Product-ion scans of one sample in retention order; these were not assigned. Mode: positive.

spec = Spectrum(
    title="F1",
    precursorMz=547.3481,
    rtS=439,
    x=[104.111, 117.095, 146.986, 175.138, 184.079, 317.156, 375.204, 433.232, 487.281, 488.281, 491.285, 511.340, 511.836, 518.347, 518.847, 523.333, 545.361, 547.348],
    ab=[1, 2, 1, 1, 3, 1, 1, 1, 2, 1, 1, 3, 1, 3, 1, 1, 1, 100]
)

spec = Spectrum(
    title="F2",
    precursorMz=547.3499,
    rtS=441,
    x=[87.047, 104.111, 117.095, 184.077, 317.162, 345.238, 367.320, 375.203, 433.243, 449.208, 487.281, 491.281, 511.337, 511.840, 518.346, 518.839, 545.369, 547.349],
    ab=[1, 1, 2, 5, 1, 1, 1, 3, 2, 1, 3, 2, 2, 2, 4, 2, 1, 100]
)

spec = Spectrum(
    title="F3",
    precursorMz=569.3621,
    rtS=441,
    x=[103.043, 109.107, 131.071, 175.136, 242.288, 303.143, 313.203, 361.188, 389.242, 419.225, 477.268, 533.356, 533.851, 534.866, 540.372, 540.862, 541.359, 569.362],
    ab=[1, 1, 2, 1, 2, 1, 2, 2, 1, 2, 1, 2, 1, 1, 1, 2, 2, 100]
)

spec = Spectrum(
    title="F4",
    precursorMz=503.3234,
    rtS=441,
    x=[117.094, 131.075, 403.234, 467.312, 467.813, 468.324, 500.381, 501.356, 503.322],
    ab=[6, 8, 5, 56, 23, 7, 19, 80, 100]
)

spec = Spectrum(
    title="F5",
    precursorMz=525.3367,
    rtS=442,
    x=[86.100, 104.111, 117.095, 125.003, 184.077, 185.080, 201.102, 258.112, 341.313, 447.262, 489.322, 489.836, 496.332, 496.833, 497.336, 506.362, 525.334],
    ab=[3, 12, 2, 3, 62, 2, 1, 1, 5, 1, 3, 1, 3, 3, 2, 3, 100]
)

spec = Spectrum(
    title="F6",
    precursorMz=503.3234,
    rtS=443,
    x=[133.103, 467.313, 467.817, 468.319, 500.342, 500.380, 501.270, 501.358, 503.326],
    ab=[3, 22, 8, 4, 3, 6, 6, 100, 56]
)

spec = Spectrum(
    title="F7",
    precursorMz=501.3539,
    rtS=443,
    x=[131.074, 467.310, 467.814, 498.371, 499.333, 499.379, 501.357],
    ab=[4, 22, 11, 7, 14, 51, 100]
)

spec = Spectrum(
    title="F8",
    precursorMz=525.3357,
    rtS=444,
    x=[104.111, 117.059, 125.004, 184.077, 185.080, 331.170, 341.310, 389.215, 447.252, 489.315, 496.334, 496.833, 505.304, 506.363, 525.335],
    ab=[12, 3, 4, 43, 7, 2, 4, 2, 2, 2, 3, 3, 2, 3, 100]
)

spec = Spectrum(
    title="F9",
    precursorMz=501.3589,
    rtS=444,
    x=[81.077, 174.098, 467.315, 467.822, 498.336, 499.330, 499.376, 501.358],
    ab=[5, 5, 14, 4, 5, 15, 45, 100]
)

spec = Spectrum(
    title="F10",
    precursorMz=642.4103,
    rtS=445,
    x=[131.075, 165.095, 321.243, 339.223, 340.228, 345.240, 346.273, 357.235, 358.241, 375.244, 469.367, 470.371, 606.399, 606.899, 607.404, 639.487, 640.500, 642.410],
    ab=[15, 13, 7, 34, 9, 11, 13, 46, 11, 22, 23, 7, 20, 12, 7, 12, 7, 100]
)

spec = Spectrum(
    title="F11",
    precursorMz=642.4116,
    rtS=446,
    x=[131.074, 165.095, 339.223, 340.228, 343.222, 345.238, 346.272, 357.233, 358.237, 375.242, 376.247, 469.368, 606.396, 606.897, 607.404, 639.485, 640.488, 642.407],
    ab=[10, 8, 28, 9, 5, 15, 9, 49, 13, 24, 8, 15, 16, 9, 5, 9, 8, 100]
)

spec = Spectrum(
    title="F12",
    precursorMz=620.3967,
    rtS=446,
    x=[103.078, 117.092, 131.075, 132.078, 133.088, 175.136, 321.240, 323.261, 357.253, 371.215, 449.269, 584.384, 584.888, 585.391, 585.895, 591.902, 617.414, 620.394],
    ab=[4, 3, 11, 2, 2, 3, 3, 8, 2, 2, 2, 18, 16, 8, 3, 2, 3, 100]
)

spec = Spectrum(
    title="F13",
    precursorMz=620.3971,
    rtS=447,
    x=[99.085, 103.080, 117.094, 131.073, 132.078, 175.135, 233.175, 323.257, 353.204, 359.271, 555.366, 584.386, 584.891, 585.391, 591.400, 617.395, 617.435, 620.393],
    ab=[2, 2, 4, 6, 2, 2, 2, 2, 2, 2, 2, 13, 10, 6, 2, 1, 2, 100]
)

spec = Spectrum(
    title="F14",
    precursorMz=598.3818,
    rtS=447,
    x=[99.083, 117.094, 131.074, 167.147, 175.133, 247.238, 265.252, 283.267, 299.258, 357.241, 562.373, 562.875, 563.367, 569.371, 595.388, 598.381],
    ab=[2, 3, 8, 1, 2, 2, 3, 3, 2, 2, 14, 10, 2, 2, 2, 100]
)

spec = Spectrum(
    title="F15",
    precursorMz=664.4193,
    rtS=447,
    x=[117.096, 131.074, 175.136, 233.178, 339.225, 343.225, 345.237, 346.271, 357.227, 609.348, 625.436, 628.415, 628.913, 635.428, 661.461, 662.408, 662.502, 664.421],
    ab=[4, 3, 3, 3, 2, 2, 3, 11, 3, 2, 2, 2, 3, 3, 4, 3, 3, 100]
)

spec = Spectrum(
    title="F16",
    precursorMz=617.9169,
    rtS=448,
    x=[117.094, 131.074, 132.077, 133.087, 175.137, 177.126, 584.381, 584.886, 585.382, 591.382, 614.397, 615.323, 615.410, 616.365],
    ab=[32, 66, 19, 15, 15, 16, 100, 67, 21, 17, 37, 16, 20, 34]
)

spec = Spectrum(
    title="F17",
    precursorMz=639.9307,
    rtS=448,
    x=[117.095, 131.074, 165.096, 175.139, 233.181, 331.211, 339.221, 346.279, 357.233, 373.228, 375.243, 606.397, 606.896, 613.408, 613.911, 636.418, 636.917, 638.346],
    ab=[68, 35, 49, 44, 26, 25, 61, 29, 100, 32, 56, 94, 57, 46, 41, 51, 28, 33]
)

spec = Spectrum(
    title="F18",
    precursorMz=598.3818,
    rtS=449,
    x=[115.079, 117.094, 131.074, 175.135, 237.166, 283.268, 291.226, 361.183, 419.234, 462.269, 477.271, 535.305, 562.370, 562.872, 563.373, 569.380, 598.382],
    ab=[1, 2, 3, 3, 1, 2, 1, 1, 1, 1, 1, 1, 7, 5, 1, 1, 100]
)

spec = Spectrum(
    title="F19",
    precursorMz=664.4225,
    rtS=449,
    x=[117.096, 131.073, 175.137, 186.129, 319.137, 346.273, 375.248, 493.267, 551.297, 610.356, 628.369, 628.421, 628.924, 635.417, 661.452, 662.404, 662.470, 664.422],
    ab=[5, 3, 3, 1, 2, 4, 1, 2, 3, 1, 2, 3, 3, 3, 3, 3, 3, 100]
)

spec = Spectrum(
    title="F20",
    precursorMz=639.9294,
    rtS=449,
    x=[103.044, 117.094, 131.076, 165.092, 175.138, 333.155, 339.229, 357.234, 375.244, 449.237, 507.276, 565.326, 606.405, 606.895, 613.409, 613.915, 636.422, 636.920],
    ab=[47, 100, 23, 46, 42, 22, 31, 33, 35, 24, 23, 27, 41, 29, 59, 58, 85, 43]
)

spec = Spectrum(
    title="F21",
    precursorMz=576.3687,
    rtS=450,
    x=[99.082, 103.080, 108.089, 117.095, 131.074, 175.137, 540.355, 540.858, 541.360, 547.363, 547.870, 573.367, 576.369],
    ab=[1, 1, 1, 5, 2, 3, 5, 5, 2, 2, 2, 1, 100]
)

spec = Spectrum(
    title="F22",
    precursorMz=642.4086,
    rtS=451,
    x=[87.049, 117.095, 131.073, 165.092, 175.138, 186.126, 196.135, 331.215, 357.238, 371.250, 449.245, 469.366, 606.396, 606.883, 613.409, 613.905, 623.362, 642.408],
    ab=[1, 5, 3, 3, 2, 2, 2, 1, 1, 1, 1, 3, 5, 1, 2, 2, 1, 100]
)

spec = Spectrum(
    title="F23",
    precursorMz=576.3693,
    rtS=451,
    x=[103.040, 117.095, 131.075, 157.125, 175.137, 255.157, 371.240, 375.199, 433.240, 487.331, 491.282, 540.354, 540.857, 541.364, 547.362, 547.874, 573.357, 576.369],
    ab=[1, 3, 2, 1, 3, 1, 1, 1, 1, 1, 2, 2, 2, 1, 2, 2, 1, 100]
)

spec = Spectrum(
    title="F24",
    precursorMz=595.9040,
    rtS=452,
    x=[87.050, 103.044, 117.094, 131.073, 175.137, 233.178, 303.156, 361.184, 389.259, 419.225, 447.291, 477.267, 535.318, 562.369, 569.376, 569.880, 593.355, 594.345],
    ab=[38, 53, 100, 56, 56, 30, 27, 59, 29, 44, 25, 35, 42, 55, 68, 66, 63, 35]
)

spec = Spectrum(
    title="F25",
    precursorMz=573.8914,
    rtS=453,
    x=[103.042, 117.095, 133.089, 157.105, 175.133, 291.224, 313.202, 317.157, 375.197, 389.256, 491.291, 540.368, 540.857, 547.366, 547.865, 549.326, 570.877, 572.332],
    ab=[36, 71, 26, 25, 50, 24, 27, 37, 30, 28, 40, 39, 27, 100, 37, 47, 26, 36]
)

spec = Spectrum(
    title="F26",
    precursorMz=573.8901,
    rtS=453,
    x=[103.044, 108.091, 117.095, 131.075, 157.125, 161.085, 175.140, 255.157, 313.204, 317.160, 375.202, 433.246, 491.286, 540.358, 547.366, 547.867, 549.331, 572.337],
    ab=[56, 30, 90, 52, 35, 38, 55, 26, 35, 54, 85, 48, 28, 55, 85, 100, 65, 30]
)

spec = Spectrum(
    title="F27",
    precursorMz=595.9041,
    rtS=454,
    x=[117.094, 157.110, 175.135, 233.176, 303.146, 313.197, 331.215, 361.189, 419.228, 462.263, 477.271, 535.308, 562.357, 569.374, 592.394, 593.346, 593.385, 594.355],
    ab=[86, 39, 100, 35, 32, 26, 25, 56, 42, 26, 58, 32, 36, 42, 75, 30, 35, 47]
)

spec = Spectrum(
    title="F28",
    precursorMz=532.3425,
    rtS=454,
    x=[131.073, 175.135, 496.333, 496.833, 497.336, 497.846, 532.342],
    ab=[8, 5, 33, 29, 10, 4, 100]
)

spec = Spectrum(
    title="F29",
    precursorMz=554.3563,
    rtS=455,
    x=[117.095, 131.076, 175.136, 389.225, 447.258, 518.344, 518.851, 525.352, 525.856, 551.372, 554.355],
    ab=[3, 1, 1, 2, 2, 1, 2, 8, 3, 1, 100]
)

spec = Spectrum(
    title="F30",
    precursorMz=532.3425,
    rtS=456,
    x=[131.075, 201.102, 496.332, 496.830, 497.341, 532.344],
    ab=[10, 4, 42, 15, 7, 100]
)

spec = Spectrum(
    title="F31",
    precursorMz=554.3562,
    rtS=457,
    x=[81.036, 81.076, 115.078, 117.060, 117.096, 175.137, 331.174, 371.250, 389.222, 429.283, 447.257, 505.310, 518.345, 518.840, 525.357, 525.853, 533.984, 554.357],
    ab=[1, 1, 1, 1, 3, 1, 1, 1, 2, 1, 2, 1, 1, 1, 5, 5, 1, 100]
)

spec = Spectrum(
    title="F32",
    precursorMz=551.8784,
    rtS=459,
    x=[117.095, 389.213, 389.253, 447.262, 448.258, 525.350, 525.845, 526.356],
    ab=[53, 25, 30, 39, 23, 100, 41, 32]
)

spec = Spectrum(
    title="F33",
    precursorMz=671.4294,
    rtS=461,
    x=[103.042, 117.095, 131.074, 157.106, 175.137, 233.179, 333.157, 348.289, 349.292, 371.244, 389.249, 429.290, 623.357, 624.375, 635.416, 642.428, 642.926, 671.431],
    ab=[1, 3, 1, 1, 3, 2, 1, 12, 3, 1, 2, 1, 1, 1, 1, 2, 2, 100]
)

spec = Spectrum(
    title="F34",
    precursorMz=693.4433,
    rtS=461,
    x=[117.095, 131.075, 157.107, 157.126, 175.137, 186.127, 233.180, 313.202, 319.139, 377.185, 447.291, 551.304, 657.429, 658.418, 664.930, 690.451, 691.396, 693.441],
    ab=[7, 2, 2, 2, 5, 2, 2, 1, 1, 1, 1, 2, 3, 1, 1, 3, 2, 100]
)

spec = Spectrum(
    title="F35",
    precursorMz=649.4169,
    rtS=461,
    x=[99.083, 103.078, 117.095, 131.076, 157.127, 163.096, 175.139, 233.176, 326.312, 348.285, 405.212, 521.307, 613.400, 613.909, 620.405, 646.422, 647.409, 649.418],
    ab=[2, 1, 5, 2, 2, 1, 4, 2, 1, 2, 1, 1, 3, 2, 2, 2, 2, 100]
)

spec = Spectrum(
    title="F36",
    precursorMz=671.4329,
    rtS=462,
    x=[99.085, 103.045, 115.079, 117.094, 175.135, 186.126, 233.174, 275.111, 348.291, 349.293, 389.254, 447.297, 507.270, 565.321, 623.363, 642.421, 642.929, 671.430],
    ab=[1, 2, 1, 5, 2, 1, 2, 1, 15, 4, 1, 1, 2, 2, 1, 2, 2, 100]
)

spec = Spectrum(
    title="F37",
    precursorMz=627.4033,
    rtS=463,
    x=[81.035, 103.045, 117.094, 131.075, 147.068, 157.108, 175.137, 233.179, 313.212, 331.215, 361.186, 419.227, 477.271, 535.314, 591.397, 593.354, 598.402, 627.404],
    ab=[1, 1, 2, 1, 1, 1, 2, 2, 1, 1, 1, 2, 1, 1, 1, 1, 2, 100]
)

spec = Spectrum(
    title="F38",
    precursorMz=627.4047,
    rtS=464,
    x=[103.044, 117.096, 131.074, 157.111, 175.138, 233.178, 313.203, 361.179, 371.250, 419.231, 477.268, 535.316, 591.387, 593.355, 598.399, 598.889, 599.401, 627.404],
    ab=[1, 4, 1, 1, 2, 1, 1, 1, 1, 1, 1, 2, 1, 1, 1, 1, 1, 100]
)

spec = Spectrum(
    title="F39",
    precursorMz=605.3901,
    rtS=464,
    x=[99.085, 108.091, 115.080, 117.095, 131.075, 157.129, 165.093, 175.134, 317.161, 375.200, 433.245, 491.288, 569.379, 576.388, 576.900, 602.376, 603.359, 605.392],
    ab=[1, 1, 1, 2, 1, 1, 2, 2, 1, 1, 2, 1, 1, 2, 1, 1, 1, 100]
)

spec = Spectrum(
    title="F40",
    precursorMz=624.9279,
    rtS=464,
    x=[87.049, 103.042, 115.079, 117.096, 175.137, 233.179, 313.203, 361.182, 419.227, 477.273, 535.306, 591.397, 593.353, 598.398, 598.904, 621.401, 621.903, 622.031],
    ab=[29, 49, 26, 67, 96, 55, 37, 31, 55, 53, 26, 27, 40, 59, 37, 42, 25, 100]
)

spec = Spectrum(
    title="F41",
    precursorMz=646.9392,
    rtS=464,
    x=[99.085, 103.043, 117.095, 157.108, 175.137, 233.176, 326.309, 331.219, 405.216, 463.258, 521.292, 579.336, 620.413, 620.912, 637.384, 643.432, 643.932, 645.400],
    ab=[30, 39, 50, 50, 54, 46, 31, 32, 67, 32, 37, 40, 64, 64, 40, 91, 100, 43]
)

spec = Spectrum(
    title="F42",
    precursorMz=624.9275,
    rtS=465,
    x=[103.042, 117.093, 175.137, 186.131, 255.161, 331.207, 361.186, 389.250, 419.231, 477.273, 535.306, 591.388, 598.404, 598.903, 621.420, 621.917, 622.027, 623.374],
    ab=[33, 70, 73, 32, 25, 27, 39, 36, 54, 27, 33, 29, 52, 53, 64, 28, 100, 26]
)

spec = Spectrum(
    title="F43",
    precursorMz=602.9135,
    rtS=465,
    x=[103.041, 117.095, 131.073, 157.127, 161.083, 165.094, 175.137, 233.178, 313.205, 375.201, 389.253, 433.247, 491.280, 549.332, 576.387, 576.889, 577.394, 601.363],
    ab=[50, 100, 34, 59, 36, 54, 90, 58, 34, 77, 35, 63, 37, 65, 94, 50, 34, 62]
)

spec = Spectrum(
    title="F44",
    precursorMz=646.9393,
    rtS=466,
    x=[99.085, 117.096, 157.124, 175.139, 233.177, 331.220, 335.259, 347.168, 471.382, 613.873, 613.912, 620.410, 620.921, 643.435, 643.926, 644.381, 645.428],
    ab=[19, 86, 29, 27, 22, 29, 50, 19, 32, 17, 40, 35, 29, 100, 37, 17, 48]
)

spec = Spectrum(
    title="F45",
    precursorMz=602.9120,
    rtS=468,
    x=[99.083, 103.042, 117.095, 157.110, 175.136, 233.177, 313.202, 317.162, 331.214, 375.203, 433.240, 549.324, 569.884, 576.391, 576.888, 577.392, 599.403, 599.911],
    ab=[32, 50, 84, 44, 99, 37, 37, 60, 36, 65, 58, 100, 33, 65, 73, 51, 86, 37]
)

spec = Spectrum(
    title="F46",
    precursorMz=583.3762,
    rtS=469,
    x=[103.042, 115.079, 117.096, 131.074, 175.136, 331.179, 371.247, 389.217, 505.299, 547.869, 554.376, 554.879, 555.380, 561.335, 563.341, 583.377],
    ab=[1, 1, 3, 1, 2, 1, 1, 2, 1, 1, 4, 3, 1, 1, 2, 100]
)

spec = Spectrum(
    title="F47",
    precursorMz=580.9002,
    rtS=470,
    x=[115.079, 117.060, 117.095, 131.071, 175.139, 233.175, 331.216, 371.244, 389.217, 447.258, 505.297, 505.333, 547.363, 554.375, 554.874, 563.346, 577.387, 579.344],
    ab=[20, 36, 67, 18, 41, 34, 20, 19, 34, 34, 32, 31, 21, 100, 66, 41, 26, 27]
)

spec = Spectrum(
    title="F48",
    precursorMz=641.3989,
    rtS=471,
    x=[117.094, 131.074, 175.134, 331.223, 605.388, 605.897, 606.390, 606.896, 612.897, 638.393, 638.892, 639.401, 641.402],
    ab=[4, 27, 4, 4, 18, 9, 5, 4, 6, 11, 7, 7, 100]
)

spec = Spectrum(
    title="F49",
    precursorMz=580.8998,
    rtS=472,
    x=[115.081, 117.059, 117.094, 157.128, 175.138, 233.181, 313.198, 331.176, 371.246, 389.215, 389.257, 447.263, 505.301, 554.378, 554.877, 555.379, 577.393, 579.362],
    ab=[27, 28, 100, 28, 50, 37, 34, 37, 29, 39, 37, 45, 46, 94, 86, 29, 44, 39]
)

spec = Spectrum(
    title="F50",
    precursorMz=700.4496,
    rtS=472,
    x=[99.084, 103.045, 117.095, 157.106, 157.127, 175.136, 186.130, 233.180, 313.197, 333.156, 507.280, 565.325, 623.369, 671.449, 671.941, 681.404, 696.927, 700.452],
    ab=[1, 2, 5, 2, 2, 3, 2, 2, 1, 1, 2, 2, 2, 2, 1, 2, 1, 100]
)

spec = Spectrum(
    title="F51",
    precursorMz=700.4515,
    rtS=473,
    x=[103.043, 117.094, 157.107, 175.136, 186.127, 233.179, 255.161, 389.251, 391.198, 447.294, 449.235, 507.279, 565.316, 623.358, 671.447, 681.404, 682.399, 700.451],
    ab=[1, 4, 1, 3, 2, 3, 1, 1, 2, 1, 2, 1, 2, 1, 1, 2, 1, 100]
)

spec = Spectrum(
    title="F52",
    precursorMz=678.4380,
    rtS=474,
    x=[87.047, 103.043, 117.094, 131.077, 157.127, 175.138, 186.128, 233.177, 347.171, 389.254, 405.206, 463.252, 579.335, 637.376, 649.428, 649.935, 676.433, 678.437],
    ab=[1, 1, 5, 1, 2, 2, 1, 2, 2, 1, 1, 2, 3, 1, 1, 2, 1, 100]
)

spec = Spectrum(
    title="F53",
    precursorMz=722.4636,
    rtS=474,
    x=[99.085, 117.094, 131.075, 157.109, 157.129, 175.137, 186.128, 313.199, 319.138, 389.258, 435.222, 493.267, 609.350, 667.393, 693.458, 693.961, 719.494, 722.463],
    ab=[2, 6, 3, 2, 2, 4, 2, 2, 2, 2, 2, 3, 2, 2, 1, 1, 1, 100]
)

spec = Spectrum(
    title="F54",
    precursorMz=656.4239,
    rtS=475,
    x=[99.084, 103.043, 115.078, 117.095, 147.069, 175.136, 313.199, 361.188, 389.252, 419.229, 505.340, 535.309, 620.415, 620.919, 627.424, 627.928, 651.394, 656.426],
    ab=[1, 2, 1, 4, 1, 4, 1, 1, 2, 1, 1, 1, 1, 1, 3, 2, 2, 100]
)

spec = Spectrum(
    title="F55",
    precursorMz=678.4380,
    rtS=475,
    x=[103.043, 117.094, 157.107, 175.136, 186.127, 233.176, 331.213, 347.175, 389.256, 405.212, 463.255, 521.289, 579.334, 637.373, 649.441, 649.937, 676.403, 678.439],
    ab=[1, 4, 2, 3, 1, 1, 1, 1, 1, 1, 1, 2, 1, 1, 1, 1, 1, 100]
)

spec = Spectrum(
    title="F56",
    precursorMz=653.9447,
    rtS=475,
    x=[99.084, 103.042, 117.095, 157.126, 175.138, 205.112, 233.180, 313.200, 361.185, 419.230, 447.290, 477.269, 593.351, 627.424, 627.926, 650.435, 651.400, 652.395],
    ab=[28, 37, 100, 27, 72, 35, 44, 25, 36, 29, 41, 49, 29, 39, 33, 30, 32, 34]
)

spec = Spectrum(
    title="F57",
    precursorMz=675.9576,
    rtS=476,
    x=[103.044, 117.095, 157.108, 175.136, 233.175, 313.200, 347.176, 389.253, 405.213, 447.294, 463.252, 521.304, 579.335, 637.378, 642.400, 649.939, 672.459, 672.956],
    ab=[38, 100, 38, 69, 24, 31, 41, 24, 54, 24, 49, 30, 49, 43, 24, 27, 75, 37]
)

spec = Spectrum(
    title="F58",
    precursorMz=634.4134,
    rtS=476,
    x=[87.049, 103.042, 117.095, 157.108, 175.137, 313.205, 317.160, 375.202, 389.253, 433.241, 491.284, 549.327, 598.393, 605.414, 605.914, 607.371, 631.446, 634.411],
    ab=[1, 2, 3, 1, 3, 1, 1, 2, 1, 1, 1, 1, 1, 2, 1, 1, 2, 100]
)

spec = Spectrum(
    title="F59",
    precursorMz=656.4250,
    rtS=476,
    x=[81.037, 99.085, 103.041, 117.094, 175.136, 233.176, 331.212, 361.184, 389.255, 419.231, 447.300, 477.268, 535.320, 593.350, 627.425, 627.918, 651.389, 656.425],
    ab=[1, 1, 1, 4, 2, 2, 1, 1, 1, 2, 1, 1, 1, 2, 2, 2, 2, 100]
)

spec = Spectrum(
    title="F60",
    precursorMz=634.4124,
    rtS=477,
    x=[103.042, 117.094, 157.106, 175.136, 313.200, 317.163, 331.211, 375.198, 389.255, 433.242, 491.285, 549.326, 605.409, 605.907, 606.405, 607.367, 631.449, 634.411],
    ab=[1, 3, 1, 3, 1, 1, 1, 2, 1, 2, 2, 1, 2, 1, 1, 1, 1, 100]
)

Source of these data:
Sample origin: Mus musculus
Instrument: impact
Sample: time: day 17 post-infection; latitude and longitude as deposited: 32.84 N, 117.26 W; method: LC-MS C18 positive ESI, maXis Impact; treatment: Trypanosoma cruzi infection (CL+Luc); infection phase: post; extract: 50% methanol; material: feces; health: Chagas disease (infected)
